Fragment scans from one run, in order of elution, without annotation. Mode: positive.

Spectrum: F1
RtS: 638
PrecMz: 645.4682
masses: [123.040,133.984,151.109,164.921,171.009,183.211,185.137,189.165,191.178,232.054,233.075,235.137,245.189,249.186,264.270,277.103,291.188,325.201,335.188,346.254,359.185,361.198,361.274,363.213,364.212,387.246,389.225,391.249,411.369,500.385,584.487,642.504,643.379,643.463,643.654,645.473]
heights: [9,7,11,9,10,8,7,8,10,9,12,16,8,10,12,8,14,10,11,7,13,34,7,12,9,9,10,26,13,8,8,28,9,39,9,100]

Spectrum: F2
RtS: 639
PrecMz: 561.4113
masses: [249.109,275.127,305.173,559.517,561.412]
heights: [2,2,4,44,100]

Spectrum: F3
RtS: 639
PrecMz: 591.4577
masses: [117.090,120.986,149.064,158.107,197.124,199.170,207.106,265.227,275.152,279.207,303.151,305.177,307.187,308.189,309.179,313.201,331.207,371.747,385.339,389.248,400.767,409.275,429.282,438.291,447.292,448.285,449.294,467.818,495.321,503.313,525.845,545.894,588.712,589.384,589.449,591.461]
heights: [6,3,3,3,3,5,4,3,3,3,4,6,100,22,3,3,4,3,3,7,3,4,4,4,8,4,4,3,6,4,4,4,3,16,15,38]

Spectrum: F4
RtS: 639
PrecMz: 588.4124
masses: [117.092,133.082,157.122,175.130,181.091,207.100,233.174,244.167,275.166,278.141,301.137,301.193,303.152,305.884,307.185,313.202,317.169,329.202,331.207,389.249,397.348,398.343,411.372,447.287,466.795,487.325,505.332,520.422,563.380,564.384,585.416,586.416]
heights: [42,15,22,49,19,17,17,23,18,15,77,17,16,16,100,30,47,22,33,49,27,18,21,54,16,17,52,22,38,21,43,52]

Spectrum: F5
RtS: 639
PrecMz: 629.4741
masses: [206.187,217.077,219.066,227.162,228.204,233.076,233.101,235.129,241.157,245.149,249.112,254.256,265.277,267.212,275.204,277.142,299.061,317.175,322.290,325.205,326.202,343.185,345.202,346.201,373.236,407.358,410.995,411.360,559.395,559.517,561.407,562.410,609.748,627.418,627.460,629.473]
heights: [8,8,7,9,12,8,7,8,9,7,10,10,7,10,9,10,8,7,9,15,11,14,100,18,8,7,8,20,13,21,12,11,7,9,18,75]

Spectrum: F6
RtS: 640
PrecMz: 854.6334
masses: [87.045,99.117,106.077,157.123,173.116,175.067,175.111,184.074,195.141,199.167,200.134,223.128,237.149,258.167,297.102,308.266,313.273,375.368,415.249,459.337,498.366,561.259,657.438,671.410,679.464,782.556,791.596,837.537,851.065,851.563,852.070,852.115,852.562,852.617,853.085,854.633]
heights: [8,6,6,12,6,6,8,7,7,10,10,6,6,8,7,9,7,6,7,9,6,6,6,6,7,6,8,6,6,20,14,7,14,9,8,100]

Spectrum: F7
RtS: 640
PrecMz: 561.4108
masses: [275.129,276.136,277.144,353.350,559.394,559.515,561.413]
heights: [8,3,3,3,4,85,100]

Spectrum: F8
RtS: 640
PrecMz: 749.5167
masses: [109.100,149.100,177.089,184.074,185.075,186.078,211.109,228.124,237.157,249.141,249.227,261.234,265.176,267.156,287.032,295.227,327.193,437.247,487.356,525.376,539.433,540.447,555.397,561.415,562.411,578.408,611.399,613.474,617.372,745.447,746.449,746.539,746.600,747.485,747.525,749.514]
heights: [6,7,5,27,13,5,5,5,5,6,7,5,6,5,8,11,6,5,6,6,8,7,5,9,5,5,8,6,9,6,8,6,9,5,9,100]

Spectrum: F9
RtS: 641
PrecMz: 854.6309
masses: [115.077,157.122,158.962,184.065,186.121,201.109,205.140,216.917,225.107,226.952,235.141,247.169,301.211,331.212,377.214,386.791,389.254,397.317,457.247,465.304,501.289,515.297,531.360,657.460,679.464,703.465,783.576,793.552,847.607,851.567,851.627,852.072,852.564,852.622,853.081,854.636]
heights: [6,21,10,6,6,6,6,6,6,7,6,7,8,6,8,6,11,5,6,6,6,5,6,7,8,8,9,7,6,26,9,18,11,7,9,100]

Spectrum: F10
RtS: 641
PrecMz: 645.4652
masses: [127.152,147.024,168.081,171.011,191.108,205.126,211.166,216.917,249.020,261.213,281.252,282.273,298.223,329.249,331.269,342.815,355.285,359.174,359.216,361.196,388.253,390.225,391.260,411.369,444.316,489.348,492.386,497.346,526.453,561.426,562.467,641.503,642.496,643.375,643.470,645.469]
heights: [7,8,9,13,7,7,7,8,7,7,8,7,8,13,7,7,7,13,11,32,13,7,8,12,7,7,7,9,7,10,7,13,15,10,31,100]

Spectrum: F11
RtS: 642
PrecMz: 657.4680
masses: [95.048,99.053,109.101,121.103,127.110,133.087,134.108,149.089,176.098,189.163,193.086,229.151,232.099,233.112,235.125,243.138,249.102,275.288,293.211,303.161,323.326,343.212,344.246,363.290,375.217,401.226,402.230,403.239,411.355,547.406,639.702,654.538,655.412,655.472,655.511,657.471]
heights: [6,6,5,5,5,5,7,7,5,5,5,6,5,6,7,8,6,5,5,7,5,9,6,5,6,100,21,23,6,5,5,18,8,10,11,56]

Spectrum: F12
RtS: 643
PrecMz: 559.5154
masses: [90.974,95.044,137.099,141.078,143.082,147.044,152.149,163.112,165.096,173.099,179.151,191.105,192.131,209.109,210.119,217.959,239.161,247.133,249.110,250.216,257.184,257.203,271.123,273.143,275.125,275.161,277.125,277.217,305.132,313.174,329.210,459.312,477.358,556.430,557.414,559.516]
heights: [3,2,2,1,3,2,2,2,2,2,2,3,2,2,2,2,2,1,2,2,1,2,2,3,4,2,2,1,2,2,2,2,2,1,3,100]

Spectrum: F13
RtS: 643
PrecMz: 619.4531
masses: [97.066,111.080,145.099,159.113,164.915,207.134,210.080,221.117,261.152,263.162,279.228,288.219,302.139,303.158,307.182,317.165,319.185,320.204,333.167,335.186,336.184,353.273,361.200,445.366,476.338,489.363,507.357,533.401,560.397,561.414,580.418,616.420,616.739,617.342,617.438,619.446]
heights: [9,7,7,7,5,21,6,6,13,9,5,7,7,6,9,9,9,5,32,25,8,6,6,6,5,8,5,5,6,10,6,7,6,10,99,100]

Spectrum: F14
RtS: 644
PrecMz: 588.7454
masses: [87.046,115.076,117.094,157.123,175.132,199.167,215.147,233.177,301.143,303.153,305.174,307.185,313.197,319.184,331.211,351.223,371.237,389.247,390.260,409.263,409.772,411.366,429.280,438.788,447.287,448.292,467.309,503.312,505.326,506.341,525.344,563.375,564.382,585.450,586.420]
heights: [19,31,24,20,60,18,18,47,29,39,37,35,25,22,36,25,23,100,22,29,27,23,23,31,59,18,19,24,54,24,25,67,38,20,21]

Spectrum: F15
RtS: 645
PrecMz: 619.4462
masses: [99.082,105.031,121.065,155.069,169.044,172.032,175.150,177.119,201.098,207.141,209.075,211.093,233.088,235.131,236.237,249.115,298.984,305.104,321.192,321.259,333.160,333.196,335.182,336.214,338.266,365.142,445.372,459.384,460.380,475.367,477.386,485.342,499.321,520.393,617.435,619.445]
heights: [8,9,7,7,6,8,7,8,7,6,24,7,6,7,9,6,7,6,7,7,15,9,13,6,7,8,7,14,10,6,6,6,7,7,100,92]

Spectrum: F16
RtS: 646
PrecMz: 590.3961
masses: [117.092,157.123,175.132,186.125,199.168,205.124,224.174,247.830,273.167,304.162,305.172,307.187,319.183,331.212,371.745,380.249,389.251,390.253,400.342,409.272,438.283,443.349,445.286,447.288,448.291,467.307,501.401,502.399,503.319,505.335,563.380,587.430,587.467,587.543,588.551,590.397]
heights: [17,7,12,11,20,6,6,7,9,8,8,11,10,7,6,20,18,12,6,15,12,19,9,14,10,7,7,6,9,14,14,10,9,14,7,100]

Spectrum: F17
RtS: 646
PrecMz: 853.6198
masses: [117.091,157.129,158.970,175.136,177.088,186.119,200.120,203.128,215.159,233.177,245.123,284.711,307.261,313.734,316.201,316.708,319.187,386.801,407.298,409.266,417.269,435.298,466.335,526.364,619.460,644.448,737.425,783.560,834.634,845.618,850.608,850.684,851.555,851.594,851.703,853.618]
heights: [48,30,17,34,18,18,22,52,32,54,16,34,49,16,19,19,20,26,35,16,16,21,18,17,25,16,19,22,16,16,25,44,30,45,39,100]

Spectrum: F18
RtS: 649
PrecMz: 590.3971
masses: [99.079,115.073,117.110,175.125,181.085,189.092,199.168,216.926,217.121,233.173,233.195,234.176,255.155,259.167,305.169,319.186,331.203,342.224,380.255,389.251,408.755,417.335,438.283,443.352,445.360,447.291,467.802,501.389,505.339,563.380,564.390,587.421,588.429,588.476,588.535,590.397]
heights: [15,11,10,23,12,10,56,10,16,14,11,16,10,16,12,13,17,10,17,39,11,20,23,42,11,21,12,24,50,26,15,27,14,19,11,100]

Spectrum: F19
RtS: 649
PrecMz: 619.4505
masses: [111.078,135.078,141.112,153.101,157.005,171.058,173.157,184.102,187.127,191.182,205.036,207.117,209.159,219.160,227.203,235.127,277.219,318.172,319.188,333.158,335.173,335.216,336.190,341.201,357.272,361.235,447.341,503.270,543.404,574.445,577.501,589.393,616.468,617.441,617.866,619.453]
heights: [6,6,5,6,7,5,5,5,5,5,9,4,5,4,8,8,5,5,6,6,8,5,5,6,5,6,5,6,5,6,5,7,7,38,5,100]

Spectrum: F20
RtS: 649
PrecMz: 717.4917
masses: [100.111,123.089,134.087,135.121,137.075,141.125,184.078,189.111,207.089,208.126,237.148,249.149,251.043,275.199,311.069,317.895,359.261,369.232,392.200,431.083,431.233,431.280,432.275,433.218,433.261,459.288,470.355,502.362,517.389,597.448,647.443,661.472,714.505,715.426,715.507,717.497]
heights: [9,9,9,10,8,10,10,8,9,9,10,16,10,9,9,9,12,18,9,9,12,19,10,14,11,9,9,9,9,9,13,8,10,9,30,100]

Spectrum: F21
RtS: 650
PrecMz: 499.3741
masses: [107.954,111.086,133.099,134.105,135.109,175.112,185.094,202.896,214.100,215.103,216.104,217.113,233.118,234.094,307.256,366.135,481.320,497.409,499.371]
heights: [4,4,11,4,4,4,3,6,4,95,9,7,5,5,4,4,5,7,100]

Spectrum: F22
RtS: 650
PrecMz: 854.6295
masses: [87.044,99.079,115.073,117.090,139.079,157.119,177.116,184.073,200.121,206.139,213.162,215.158,221.138,233.172,258.160,264.181,279.179,284.707,287.185,291.217,309.222,316.202,435.289,439.408,475.286,480.339,587.417,604.454,818.600,845.103,848.622,850.219,850.707,851.717,852.617,854.631]
heights: [6,6,20,23,6,14,7,12,10,9,6,13,6,16,6,7,13,6,15,13,9,8,6,7,8,6,7,8,6,7,7,7,8,9,13,100]

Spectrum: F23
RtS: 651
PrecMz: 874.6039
masses: [117.091,157.104,157.123,175.132,186.123,206.137,215.145,233.173,235.160,244.166,273.188,291.219,302.209,360.748,389.252,445.281,447.289,448.293,505.332,563.376,564.375,619.394,621.418,622.417,679.462,680.462,737.506,793.545,795.538,796.554,853.586,871.119,871.628,872.124,872.615,874.606]
heights: [20,9,14,21,31,8,27,21,9,14,21,8,9,10,17,8,26,7,22,15,9,9,19,8,17,13,23,7,11,10,11,24,45,44,28,100]

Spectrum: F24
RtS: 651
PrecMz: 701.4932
masses: [97.070,124.085,127.076,136.122,149.131,152.063,205.107,207.133,217.114,226.114,291.136,293.181,294.208,300.296,317.168,317.317,325.198,381.359,387.237,413.379,415.210,417.220,417.299,418.230,419.241,422.270,429.326,541.370,603.424,627.499,631.426,697.550,698.503,698.558,699.478,701.495]
heights: [14,16,12,8,9,8,10,8,16,9,9,10,8,8,8,10,9,9,8,13,33,35,9,8,19,8,13,8,8,8,15,16,18,16,59,100]

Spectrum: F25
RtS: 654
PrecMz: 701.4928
masses: [117.072,127.077,133.089,194.127,227.121,295.295,299.171,307.148,317.167,345.196,399.200,402.235,414.281,415.205,417.218,418.220,419.231,419.341,420.234,421.327,429.334,473.300,504.395,539.424,587.427,602.443,631.420,641.459,643.463,697.552,698.498,698.560,698.975,699.455,699.528,701.498]
heights: [5,5,4,4,7,5,4,4,7,5,4,6,4,16,22,9,6,7,7,5,6,4,5,4,6,6,6,4,4,7,12,11,4,20,16,100]

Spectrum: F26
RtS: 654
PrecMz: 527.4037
masses: [89.053,106.065,109.067,123.120,127.111,149.059,151.118,176.142,209.121,217.103,223.127,224.868,241.117,243.133,244.134,245.140,255.133,273.143,329.237,337.093,358.162,422.218,461.358,471.336,509.452,524.282,525.278,525.362,525.411,527.406]
heights: [5,7,8,7,5,6,4,5,6,4,7,5,8,100,27,8,5,5,4,5,6,5,4,4,6,7,10,8,11,52]

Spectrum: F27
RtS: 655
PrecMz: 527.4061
masses: [107.086,243.135,244.138,525.402,525.443,527.404]
heights: [5,100,14,5,3,43]

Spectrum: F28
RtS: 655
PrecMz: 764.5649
masses: [84.092,138.138,148.942,155.142,161.132,163.146,175.183,184.074,193.122,223.093,226.949,257.168,275.171,279.236,307.264,308.269,310.278,316.161,325.198,359.221,377.323,415.300,425.251,433.331,483.268,485.331,528.416,594.927,629.442,634.845,697.449,698.449,761.523,761.615,762.531,764.562]
heights: [2,2,2,2,3,2,2,7,2,2,2,2,2,3,11,3,2,2,2,2,2,2,2,2,2,2,2,2,2,2,2,3,3,3,3,100]

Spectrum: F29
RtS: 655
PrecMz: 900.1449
masses: [101.095,117.090,157.123,175.133,206.144,215.144,233.174,234.178,244.169,273.188,291.217,302.209,311.207,328.744,331.234,331.730,349.255,387.294,407.301,447.294,503.322,523.374,563.376,616.475,621.413,674.504,679.459,739.519,764.568,765.570,795.542,890.654,897.608,897.678,898.164,900.142]
heights: [31,72,39,29,25,50,77,18,18,29,20,36,16,27,38,17,28,17,23,35,17,16,18,18,24,19,18,16,71,32,16,21,21,61,40,100]

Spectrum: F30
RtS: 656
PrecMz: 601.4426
masses: [315.156,317.171,318.175,319.185,411.360,412.363,599.427,601.444]
heights: [5,100,16,6,9,3,3,20]

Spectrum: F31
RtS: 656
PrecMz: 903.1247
masses: [115.074,117.090,157.101,157.123,175.134,186.124,206.142,215.142,233.172,244.168,273.182,331.222,360.247,389.255,445.275,447.289,503.314,505.335,506.326,561.358,563.375,619.408,621.415,679.459,737.498,764.562,765.563,796.548,836.570,899.660,900.143,900.652,900.745,901.143,901.624,903.127]
heights: [14,8,12,13,30,10,7,15,21,22,26,7,7,17,8,15,15,14,8,14,12,9,13,26,12,24,8,8,7,31,49,55,7,48,43,100]

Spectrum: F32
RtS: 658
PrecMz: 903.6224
masses: [99.077,115.074,117.091,157.127,159.136,175.130,186.123,206.138,215.143,233.177,235.162,244.167,273.182,291.213,331.213,389.251,447.299,505.331,563.374,564.378,621.413,622.425,661.452,679.454,680.459,737.506,738.510,795.541,853.577,899.659,900.141,900.648,901.142,901.640,902.115,903.628]
heights: [19,25,42,23,23,36,39,26,23,14,14,16,39,21,14,15,33,23,27,16,60,16,12,33,15,19,21,23,12,15,51,74,45,82,35,100]

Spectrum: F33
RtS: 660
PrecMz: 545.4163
masses: [121.100,149.091,199.168,227.199,231.100,233.114,234.118,251.124,261.145,262.154,263.163,291.191,543.398,545.414]
heights: [3,4,11,5,4,100,11,7,47,7,21,4,5,85]

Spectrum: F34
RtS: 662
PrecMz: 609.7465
masses: [115.073,117.089,157.123,175.132,186.123,215.141,233.170,255.153,275.160,313.204,327.189,331.203,380.241,387.243,389.248,409.262,438.293,445.274,447.299,448.297,467.305,495.327,503.322,505.333,516.342,525.353,545.423,563.369,564.380,603.410,607.454,609.748]
heights: [11,18,9,21,10,10,28,8,8,10,11,26,13,8,26,14,10,15,36,12,19,8,13,28,10,8,14,22,9,8,20,100]

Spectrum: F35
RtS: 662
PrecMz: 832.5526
masses: [133.085,249.191,254.140,261.151,261.222,277.006,415.321,533.407,551.243,610.321,631.471,634.560,644.387,652.594,764.563,765.565,766.574,766.666,766.938,775.544,786.545,829.534,829.589,829.645,830.585]
heights: [3,3,4,4,3,3,4,4,3,3,5,5,3,5,100,44,9,4,3,3,4,5,6,13,11]

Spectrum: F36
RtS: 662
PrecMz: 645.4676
masses: [122.105,143.110,171.099,181.125,223.131,233.076,235.127,254.216,260.165,262.141,277.179,277.234,281.244,283.264,289.214,291.205,319.224,333.171,335.176,335.210,359.188,361.194,361.255,362.209,374.241,387.205,387.242,389.232,396.361,433.326,485.357,642.485,643.438,643.490,643.564,645.468]
heights: [5,6,5,6,6,6,6,6,5,6,6,6,5,8,5,5,7,19,10,6,5,10,6,5,5,6,12,7,5,6,5,13,37,23,6,100]

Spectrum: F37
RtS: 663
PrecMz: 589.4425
masses: [91.055,111.042,277.144,303.188,305.172,306.174,459.372,587.428,587.544,589.442]
heights: [3,3,4,6,100,18,3,11,6,27]

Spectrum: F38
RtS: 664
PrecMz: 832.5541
masses: [105.069,156.116,184.072,199.044,207.139,209.112,219.054,226.947,227.090,279.230,307.258,325.170,385.254,405.155,479.284,515.368,517.259,573.434,580.472,634.583,635.568,652.583,660.476,669.574,679.460,744.429,762.600,763.557,764.563,765.569,766.581,767.571,787.554,789.575,829.591,830.592]
heights: [4,3,4,4,5,3,3,4,3,4,4,3,4,5,3,4,4,4,4,7,7,4,4,5,3,3,5,6,100,44,9,4,3,4,15,11]

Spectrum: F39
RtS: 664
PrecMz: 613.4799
masses: [114.101,116.079,121.063,147.115,158.110,161.134,181.125,182.892,183.102,189.119,233.107,261.144,293.176,300.170,305.168,309.172,327.201,329.207,330.205,333.204,345.214,359.227,411.348,411.376,412.348,443.340,545.417,609.978,610.079,610.407,610.461,610.515,610.735,611.353,611.466,613.478]
heights: [6,6,8,10,9,6,7,6,6,6,13,7,6,7,6,6,10,100,21,7,6,8,9,6,6,6,16,7,72,6,12,10,7,8,22,39]

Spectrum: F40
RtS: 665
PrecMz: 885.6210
masses: [81.070,99.079,115.076,117.090,175.128,192.168,203.135,215.165,217.177,227.199,233.177,234.174,244.166,261.165,287.181,291.217,320.227,322.722,331.223,337.219,360.752,425.307,453.295,475.277,495.348,558.437,679.458,760.554,763.480,851.565,881.646,882.638,883.141,883.564,883.610,885.623]
heights: [7,13,12,27,22,8,11,7,8,15,15,12,7,8,7,9,8,9,14,9,9,8,10,11,7,9,16,7,10,7,17,8,21,7,19,100]

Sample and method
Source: Homo sapiens
MS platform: maXis
Study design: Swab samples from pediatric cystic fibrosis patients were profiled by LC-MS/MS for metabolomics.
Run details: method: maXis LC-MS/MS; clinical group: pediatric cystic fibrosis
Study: Pediatric CF samples
